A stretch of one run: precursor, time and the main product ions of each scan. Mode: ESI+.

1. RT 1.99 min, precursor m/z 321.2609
80.047 6
123.043 6
124.038 100
125.045 13
153.017 6
172.984 6
235.128 5

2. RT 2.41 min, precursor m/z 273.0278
80.051 6
91.055 4
92.050 40
93.052 5
96.045 4
107.084 5
108.044 100
109.048 18
110.059 6
116.026 9
123.080 4
127.078 4
137.094 4
145.099 5
156.011 29
157.014 6
158.006 7
177.062 4

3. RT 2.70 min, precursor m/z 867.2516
108.045 8
130.017 5
156.011 76
157.012 8
158.006 3
219.101 4
247.053 2
249.111 21
250.115 3
283.147 2
285.021 100
286.022 12
287.018 44
288.017 4
289.058 2
536.168 2
605.217 6
606.218 2

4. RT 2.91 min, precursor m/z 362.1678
133.064 13
135.078 14
137.059 31
138.063 13
140.048 12
149.058 12
153.055 14
161.058 20
163.110 13
167.072 16
174.061 13
181.048 100
181.086 14
182.054 12
207.081 17
254.088 20
283.099 13
288.915 14

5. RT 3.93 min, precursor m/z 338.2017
93.064 31
109.073 33
119.088 27
123.043 27
123.123 29
147.116 28
151.076 30
156.986 38
167.022 29
180.100 27
211.058 30
254.091 37
263.144 33
277.232 35
278.173 35
287.159 28
292.180 27
338.204 100

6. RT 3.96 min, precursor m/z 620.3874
89.060 12
105.991 12
123.995 10
133.086 22
245.933 9
289.943 9
291.937 10
329.957 15
331.950 15
393.972 21
411.978 11
413.980 21
415.980 11
455.985 9
477.990 35
540.005 100
541.005 22
558.014 20

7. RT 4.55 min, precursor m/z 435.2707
91.055 12
93.069 7
125.096 11
137.095 6
153.088 10
165.064 7
167.107 8
189.110 8
193.053 6
227.125 10
245.126 9
245.153 9
335.183 13
337.194 8
361.199 9
399.235 9
433.256 21
435.271 100

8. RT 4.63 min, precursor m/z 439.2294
105.071 9
107.085 11
133.100 9
167.111 8
175.012 10
179.103 12
181.081 8
195.100 9
217.119 9
237.150 8
249.147 10
266.187 8
326.172 8
387.340 9
408.218 8
436.268 10
437.252 15
439.230 100

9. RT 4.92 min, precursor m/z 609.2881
107.081 9
125.097 9
149.095 10
189.108 20
197.079 11
209.075 15
227.128 24
228.136 10
245.141 9
261.139 9
401.225 12
421.181 26
423.203 26
435.194 23
436.204 14
606.332 12
607.342 17
609.288 100

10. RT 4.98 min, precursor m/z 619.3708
125.093 38
133.103 23
151.111 24
189.112 48
223.094 26
227.127 55
245.137 21
248.980 22
369.226 22
393.968 45
413.972 27
429.247 23
455.985 30
477.988 50
540.006 100
558.012 58
617.361 35
619.377 36

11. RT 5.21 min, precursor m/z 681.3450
155.105 7
163.112 8
184.075 12
211.097 12
227.130 13
249.106 12
265.076 8
267.122 32
268.120 8
279.124 9
437.211 24
473.260 8
493.240 15
494.250 12
679.337 25
679.390 22
679.434 9
681.345 100

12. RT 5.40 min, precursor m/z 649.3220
109.102 14
125.100 14
143.114 11
151.109 12
167.107 14
189.114 14
227.130 18
245.143 14
249.113 18
337.179 12
423.199 19
441.241 13
459.200 12
461.221 30
475.228 28
647.339 18
647.406 19
649.318 100

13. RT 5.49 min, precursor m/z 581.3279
107.087 14
125.095 25
133.099 11
175.104 12
201.131 14
217.162 11
227.130 11
295.184 11
337.193 14
371.247 12
393.227 29
399.240 11
409.219 22
417.260 12
421.221 20
579.310 14
579.355 30
581.331 100

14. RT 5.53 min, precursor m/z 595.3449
125.097 12
147.082 10
189.089 10
209.116 11
227.132 13
239.130 10
245.137 12
275.130 11
283.152 12
353.226 13
388.262 10
405.235 12
407.241 29
409.221 18
435.237 22
437.213 15
593.342 26
595.345 100

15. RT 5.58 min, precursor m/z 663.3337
119.085 12
125.094 25
127.113 12
153.090 15
184.073 19
209.129 12
227.130 28
249.109 31
267.115 12
351.241 11
359.170 12
437.218 20
475.232 29
476.238 12
660.382 12
661.286 15
661.388 25
663.334 100

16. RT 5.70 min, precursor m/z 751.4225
97.101 9
156.109 10
189.111 11
209.123 11
211.132 10
227.129 11
349.196 14
351.172 10
351.216 11
363.184 11
367.200 9
369.218 13
393.268 10
563.288 11
613.288 10
748.420 11
749.433 39
751.420 100

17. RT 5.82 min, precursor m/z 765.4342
125.096 16
163.082 8
184.073 15
205.119 9
227.127 8
229.133 8
246.135 10
251.115 9
285.129 8
351.212 9
391.195 8
421.211 10
437.213 18
575.281 8
577.338 12
579.350 9
763.423 24
765.439 100

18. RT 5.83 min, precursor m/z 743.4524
147.116 16
149.062 19
189.112 42
193.122 20
227.127 100
228.133 19
273.182 15
275.201 21
293.212 31
367.242 15
397.221 36
399.237 37
415.237 32
437.248 19
455.263 18
483.370 17
569.323 29
740.438 19

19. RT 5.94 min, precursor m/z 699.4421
99.080 3
149.129 3
165.121 3
189.089 4
191.103 4
209.152 7
223.131 4
227.131 4
229.155 7
239.179 3
245.135 4
284.172 4
291.158 4
295.171 4
437.257 3
697.345 7
697.424 9
699.443 100

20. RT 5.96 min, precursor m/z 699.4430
73.030 4
157.133 4
171.100 5
189.109 7
205.120 4
229.153 4
278.154 5
293.210 4
323.159 4
434.317 5
439.274 4
509.343 5
511.342 4
681.427 4
696.428 6
697.341 6
697.417 17
699.441 100

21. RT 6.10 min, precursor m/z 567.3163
101.072 13
107.048 13
119.085 11
125.094 11
151.119 11
191.104 11
193.121 17
211.094 17
249.105 15
293.211 13
363.212 11
379.207 38
380.218 12
393.220 15
394.232 17
564.349 12
565.371 48
567.316 100

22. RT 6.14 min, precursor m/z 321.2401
86.887 7
107.089 7
124.040 100
125.041 13
142.099 8
145.099 7
153.024 7
155.081 7
171.012 6
213.125 10
249.198 8
319.169 8

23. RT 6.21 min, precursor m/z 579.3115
125.097 13
209.080 47
210.084 13
225.110 10
228.131 10
277.152 13
301.138 10
337.234 10
371.248 11
391.213 24
392.207 12
393.221 25
394.230 11
413.218 11
435.198 18
576.335 13
577.332 31
579.315 100

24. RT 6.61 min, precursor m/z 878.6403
89.060 11
117.090 14
124.081 6
133.085 43
134.092 6
177.113 18
221.140 9
239.145 8
265.165 6
271.270 6
283.173 13
283.262 100
284.266 27
311.291 7
315.290 7
327.285 6
875.545 6
878.635 13

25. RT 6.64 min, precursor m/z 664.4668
89.059 6
133.086 13
134.086 2
135.115 2
177.111 6
179.159 2
184.070 3
189.114 4
221.138 3
223.137 2
227.125 4
245.135 3
283.178 2
283.262 55
284.267 8
485.306 3
507.277 2
664.468 100

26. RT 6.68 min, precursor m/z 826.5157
89.059 13
133.084 39
181.164 14
184.072 15
201.111 15
227.122 15
229.142 30
281.248 16
283.170 16
283.262 100
284.267 29
311.292 18
313.274 38
377.206 13
467.374 19
525.290 20
779.454 14
823.472 17

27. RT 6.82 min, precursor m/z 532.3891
89.062 4
92.126 5
109.103 6
121.104 4
133.086 4
133.104 4
177.113 4
201.127 5
201.159 5
205.122 5
227.125 4
239.217 4
314.217 5
347.222 5
441.920 5
451.322 4
529.374 5
532.389 100

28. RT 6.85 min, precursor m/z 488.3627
66.024 16
89.059 11
99.048 11
105.067 11
121.104 11
123.035 12
123.081 11
147.117 12
165.095 16
171.119 13
199.151 12
201.166 11
207.052 11
212.167 10
283.249 15
293.243 11
352.985 11
488.363 100

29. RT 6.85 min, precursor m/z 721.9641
89.059 8
133.085 20
144.076 15
177.109 9
184.071 12
213.114 11
221.142 12
227.129 16
239.150 9
283.262 100
284.266 20
292.195 7
311.298 8
427.236 8
533.348 10
703.445 12
719.431 17
720.439 10

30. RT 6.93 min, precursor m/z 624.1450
133.085 7
168.002 4
177.112 8
279.207 4
283.173 5
283.264 16
293.171 4
297.269 4
311.292 18
331.951 5
393.970 5
395.969 5
455.989 7
475.993 9
477.987 7
540.007 16
558.019 7
622.029 100

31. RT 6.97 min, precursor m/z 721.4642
89.058 9
123.118 4
125.100 4
133.087 18
171.100 3
177.110 18
184.074 3
189.111 4
227.127 5
269.154 3
283.263 100
284.266 20
285.273 3
311.294 7
377.215 4
701.371 3
718.441 3
719.438 10

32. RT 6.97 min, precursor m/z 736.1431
89.061 12
133.087 26
135.116 5
177.112 24
179.101 5
189.122 6
221.137 7
239.147 6
283.262 100
284.266 18
311.294 35
312.294 7
313.297 5
377.216 5
438.219 5
547.357 8
733.450 8
734.458 10

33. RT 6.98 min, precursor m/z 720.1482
89.058 9
125.094 7
133.087 25
177.113 14
184.072 8
199.100 9
239.230 6
283.263 100
284.266 30
311.294 30
312.297 9
377.210 7
533.339 6
595.320 6
703.440 6
717.419 11
717.458 8
718.421 6

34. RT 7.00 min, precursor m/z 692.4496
87.044 5
89.058 9
133.086 11
135.120 4
177.112 10
184.073 5
188.105 4
227.127 6
283.176 12
283.263 100
284.267 19
285.270 5
311.293 20
312.297 4
415.236 6
507.370 4
569.307 5
689.422 6

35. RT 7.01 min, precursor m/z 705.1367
87.045 5
89.059 16
117.090 7
131.070 8
133.085 22
144.077 4
177.113 15
203.128 6
221.138 7
227.126 8
283.263 16
284.267 6
311.294 100
312.296 34
313.296 5
409.211 5
415.231 4
703.438 8

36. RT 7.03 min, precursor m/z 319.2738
80.051 2
81.048 2
96.050 2
108.045 33
109.046 4
110.038 1
110.058 1
114.125 2
122.047 2
123.054 6
123.081 1
124.039 9
124.073 2
153.890 1
191.126 2
205.137 2
213.108 1
319.274 100

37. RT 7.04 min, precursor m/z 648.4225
89.059 5
105.067 5
124.084 5
133.085 19
153.087 5
177.112 14
221.136 6
227.127 6
283.262 100
284.263 20
311.294 26
312.297 10
319.276 7
377.217 6
424.331 4
636.682 5
646.425 5
648.417 7

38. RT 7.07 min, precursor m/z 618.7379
125.990 9
133.088 15
177.111 30
188.104 8
189.108 8
283.174 8
283.264 100
284.268 33
288.952 7
311.295 30
312.298 17
377.226 9
393.975 9
477.992 15
540.008 16
558.018 7
560.316 8
615.420 8

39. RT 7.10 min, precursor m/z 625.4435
89.061 33
95.083 11
133.086 25
155.141 10
177.112 19
187.145 11
227.142 11
229.158 11
311.293 100
312.296 25
419.326 19
437.225 10
437.340 22
540.002 17
558.010 11
622.027 44
623.033 18
625.447 12

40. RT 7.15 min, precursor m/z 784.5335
87.042 8
131.083 13
133.087 21
177.111 24
184.073 9
227.126 18
265.164 10
283.262 100
284.264 26
311.294 56
312.297 20
331.180 14
455.341 12
456.341 15
523.366 8
781.394 7
781.505 13
782.494 8

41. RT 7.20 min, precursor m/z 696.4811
89.059 12
125.096 6
133.086 17
144.075 6
155.106 7
177.111 12
189.109 5
227.128 11
283.177 8
283.262 100
284.265 16
311.294 48
312.295 10
423.230 6
435.321 5
437.245 7
693.453 5
694.454 9

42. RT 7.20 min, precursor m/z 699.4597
89.058 9
125.095 10
133.088 14
163.112 7
171.097 7
177.113 13
189.106 8
221.141 9
227.125 15
283.263 100
284.266 26
311.294 34
312.296 12
313.270 8
329.185 7
401.233 8
495.370 8
696.424 7

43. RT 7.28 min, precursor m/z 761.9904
89.059 17
90.062 13
133.087 37
166.088 17
177.111 30
184.073 30
227.125 11
281.190 12
309.277 14
311.295 100
312.297 57
321.239 13
393.202 13
483.358 15
485.321 12
759.466 18
759.522 19
760.466 15

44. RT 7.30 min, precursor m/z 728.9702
87.044 5
89.058 7
102.067 5
125.097 7
133.086 35
134.090 6
159.114 5
165.085 6
177.112 11
219.122 6
221.140 7
227.127 5
277.142 5
284.267 6
311.293 100
312.297 26
327.194 5
377.214 5

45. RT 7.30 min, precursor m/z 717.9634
87.044 3
89.059 8
102.067 4
133.086 19
139.109 4
144.081 4
177.111 18
221.134 4
283.178 9
283.261 3
311.294 100
312.297 23
327.204 4
377.213 5
417.230 3
421.240 6
437.242 4
715.472 4

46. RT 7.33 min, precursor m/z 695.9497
87.045 5
95.084 5
109.100 4
117.088 5
124.079 5
133.086 16
144.077 7
177.111 13
189.117 4
239.149 5
283.177 8
311.294 100
312.297 20
377.208 5
569.318 5
692.451 6
693.451 7
694.444 5

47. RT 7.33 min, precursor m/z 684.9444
87.044 3
89.060 4
133.085 13
175.094 5
177.112 14
188.102 7
199.097 6
221.138 4
227.128 3
239.140 3
245.133 3
265.165 4
283.174 5
311.293 100
312.297 23
313.298 6
421.240 4
683.443 4

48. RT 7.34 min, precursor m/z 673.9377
87.043 4
89.059 11
97.101 4
133.085 16
135.116 4
159.104 3
177.113 12
199.092 4
221.140 6
227.126 5
283.174 9
311.293 100
312.297 32
327.200 4
375.198 4
421.244 5
507.273 4
517.346 4

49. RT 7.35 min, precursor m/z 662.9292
89.060 10
97.100 5
133.086 15
145.101 4
166.090 4
177.111 14
184.074 7
213.113 4
221.137 10
232.134 4
283.175 6
309.276 9
311.294 100
312.296 24
377.212 8
421.240 5
595.355 4
661.428 5

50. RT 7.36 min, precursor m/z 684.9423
111.078 12
133.089 11
139.073 13
151.096 11
155.105 13
177.109 16
183.118 13
213.109 12
221.136 13
227.127 13
283.174 16
283.261 13
305.163 12
311.293 100
312.301 22
333.178 11
525.267 12
667.464 12

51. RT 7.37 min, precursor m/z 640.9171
89.061 6
95.086 4
109.102 6
123.120 4
131.069 7
133.085 13
157.098 4
177.111 13
221.137 4
283.173 4
311.293 100
312.297 24
333.184 7
377.212 7
421.242 4
485.297 4
525.295 6
613.339 5

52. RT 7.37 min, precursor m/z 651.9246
89.059 16
117.091 11
131.068 6
133.086 30
175.112 6
177.112 13
184.073 38
185.070 7
221.137 10
227.133 6
243.114 6
283.173 15
311.294 100
312.298 35
313.273 7
375.208 6
421.242 5
572.309 6

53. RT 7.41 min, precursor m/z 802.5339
87.044 5
89.059 18
131.075 6
133.085 27
134.090 6
177.112 22
221.138 6
265.170 5
283.173 13
283.262 83
284.266 13
311.294 100
312.298 19
313.308 5
327.198 6
377.210 5
479.238 4
771.435 5

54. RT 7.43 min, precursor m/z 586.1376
89.060 7
131.070 9
133.086 15
177.112 15
181.124 9
189.112 6
227.126 7
283.178 12
293.208 6
295.148 6
311.294 100
312.296 26
333.190 6
377.207 9
421.242 6
525.284 6
552.444 6
583.404 6

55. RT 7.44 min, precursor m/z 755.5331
87.043 10
89.060 21
133.086 68
134.089 8
177.112 54
221.136 18
227.129 6
283.174 10
283.263 46
284.267 8
311.296 100
312.299 22
313.305 12
327.201 7
375.201 9
377.218 18
459.281 7
752.502 8

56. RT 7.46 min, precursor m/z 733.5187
89.060 26
133.086 42
134.090 6
144.075 5
146.091 7
177.113 25
221.139 13
265.162 6
283.264 10
284.179 6
311.294 100
312.297 31
313.302 8
327.198 9
333.193 7
377.215 9
421.242 9
731.479 7

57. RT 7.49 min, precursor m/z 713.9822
89.059 19
95.087 6
133.085 20
177.110 9
189.112 7
227.128 9
283.173 4
283.261 11
309.192 6
311.293 100
312.298 20
313.303 6
333.187 6
377.216 7
421.239 5
613.335 5
701.394 5
711.491 5

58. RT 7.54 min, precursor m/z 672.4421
89.059 14
97.103 8
121.103 6
133.085 20
163.113 9
177.114 9
189.113 9
221.138 8
227.123 6
281.211 8
283.176 7
289.094 6
311.295 100
312.298 20
321.246 6
377.183 7
377.219 10
672.438 18

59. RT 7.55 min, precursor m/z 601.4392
89.060 50
133.086 100
134.089 18
175.095 19
177.111 76
221.138 16
283.177 28
289.163 22
311.298 16
333.185 17
377.217 25
391.193 14
421.246 19
427.360 13
428.358 16
455.325 16
569.314 15
591.369 16

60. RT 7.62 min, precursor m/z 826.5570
89.058 13
121.098 11
133.086 13
184.071 11
221.140 14
243.134 13
283.264 16
305.210 10
311.294 100
312.297 13
359.209 11
423.300 10
424.310 16
425.318 11
523.348 20
527.252 10
822.556 11
823.532 18

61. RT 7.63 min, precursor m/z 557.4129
89.060 20
96.086 7
133.085 17
175.103 8
177.113 15
209.120 11
245.103 8
245.139 13
261.129 8
301.167 9
311.293 100
312.297 23
313.269 15
347.254 30
377.224 8
411.354 7
421.213 9
429.266 9

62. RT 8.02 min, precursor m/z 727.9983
89.059 36
117.091 14
131.069 14
133.086 100
144.077 17
166.088 10
175.095 11
177.112 73
188.105 14
221.138 30
283.175 24
283.263 25
311.293 14
333.188 19
341.341 10
377.213 20
378.219 9
421.241 20

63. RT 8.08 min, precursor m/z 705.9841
89.060 28
117.090 19
133.084 77
177.111 34
197.076 17
221.139 20
243.124 19
283.263 100
284.267 34
311.293 45
363.215 16
377.216 23
421.248 18
423.187 19
517.352 23
531.361 15
703.436 25
704.464 27

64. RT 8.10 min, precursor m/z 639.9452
89.059 51
90.065 8
102.067 10
133.086 100
144.075 10
175.095 9
177.111 68
221.138 30
239.151 10
283.173 20
283.263 11
289.162 11
327.201 8
333.188 21
375.197 10
377.214 34
419.224 10
421.240 19

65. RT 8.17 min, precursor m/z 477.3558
81.071 8
87.035 8
95.052 7
95.083 8
97.062 8
111.084 9
133.083 7
133.102 8
185.133 7
208.105 11
221.121 6
320.278 7
392.203 7
443.344 10
461.347 9
474.348 7
475.338 9
477.354 100

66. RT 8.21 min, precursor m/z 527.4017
89.058 45
117.092 10
133.086 100
155.099 9
177.111 36
178.115 13
221.137 16
227.128 12
239.145 8
283.174 12
333.187 15
377.215 16
419.224 9
421.238 13
465.261 9
481.260 8
503.306 8
525.286 30

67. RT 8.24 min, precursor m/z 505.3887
80.054 17
89.060 59
102.070 15
123.081 11
133.085 100
177.111 36
221.142 12
239.147 18
283.173 12
333.185 11
377.218 19
421.238 15
463.254 15
465.268 11
481.262 29
499.363 11
503.319 13
503.370 14

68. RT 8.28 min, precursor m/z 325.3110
78.033 3
79.037 4
81.053 3
82.055 5
96.047 3
106.037 3
108.033 4
117.070 3
124.040 79
125.042 86
125.075 3
126.044 100
127.047 36
128.048 3
260.072 3
295.156 4
322.261 5
323.266 17

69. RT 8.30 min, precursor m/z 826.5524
73.030 4
89.059 5
124.037 4
133.087 4
171.104 5
211.142 4
283.263 23
284.264 8
311.294 17
320.257 46
321.265 10
337.281 5
821.601 3
822.601 100
823.517 8
823.604 70
823.728 5
824.602 24

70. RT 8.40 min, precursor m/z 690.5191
161.093 6
165.089 8
181.090 7
183.100 6
189.112 6
227.130 11
251.097 7
251.125 6
283.261 17
299.207 6
319.221 5
361.232 7
362.235 6
433.219 7
483.362 11
687.458 11
688.467 14
690.518 100

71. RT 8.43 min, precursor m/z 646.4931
97.064 11
109.066 10
125.093 12
135.115 9
137.095 12
151.109 12
167.106 10
223.130 11
249.109 10
283.255 12
295.200 11
312.308 10
317.167 15
347.219 17
363.200 9
391.229 11
644.456 12
646.493 100

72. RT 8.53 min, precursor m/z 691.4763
109.104 8
123.115 7
195.100 6
209.115 9
227.126 7
279.156 6
335.182 6
349.208 7
353.232 6
361.233 10
431.276 7
435.232 9
503.369 13
505.351 7
577.414 7
688.485 9
689.460 48
691.476 100

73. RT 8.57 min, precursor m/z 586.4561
111.080 30
119.085 30
123.080 32
125.098 32
137.096 34
139.075 47
149.095 95
161.098 33
167.106 76
177.094 48
195.105 95
233.152 31
263.161 39
275.166 53
293.174 86
303.163 39
411.358 100
412.367 57

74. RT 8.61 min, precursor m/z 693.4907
109.106 6
133.089 11
149.096 7
165.095 10
211.095 13
227.132 7
261.147 7
267.156 6
295.146 6
311.292 12
407.213 8
409.222 19
505.385 20
590.437 6
690.489 15
690.982 8
691.488 28
693.490 100

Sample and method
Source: Homo sapiens
MS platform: maXis
Preparation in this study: Skin sampled with 50% ethanol-soaked cotton swabs, extracted with 100% methanol, internal standards sulfamethizole and sulfachloropyridazine; reverse-phase C18 LC-MS, ESI positive, maXis Impact HD.
This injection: treatment: immunosuppressant therapy after organ transplant; method: reverse phase C18, ESI positive, maXis Impact HD; material: face skin swab; time: lab visit; extract: methanol 100%; clinical group: transplant recipients, chronic illness; side: Left
Data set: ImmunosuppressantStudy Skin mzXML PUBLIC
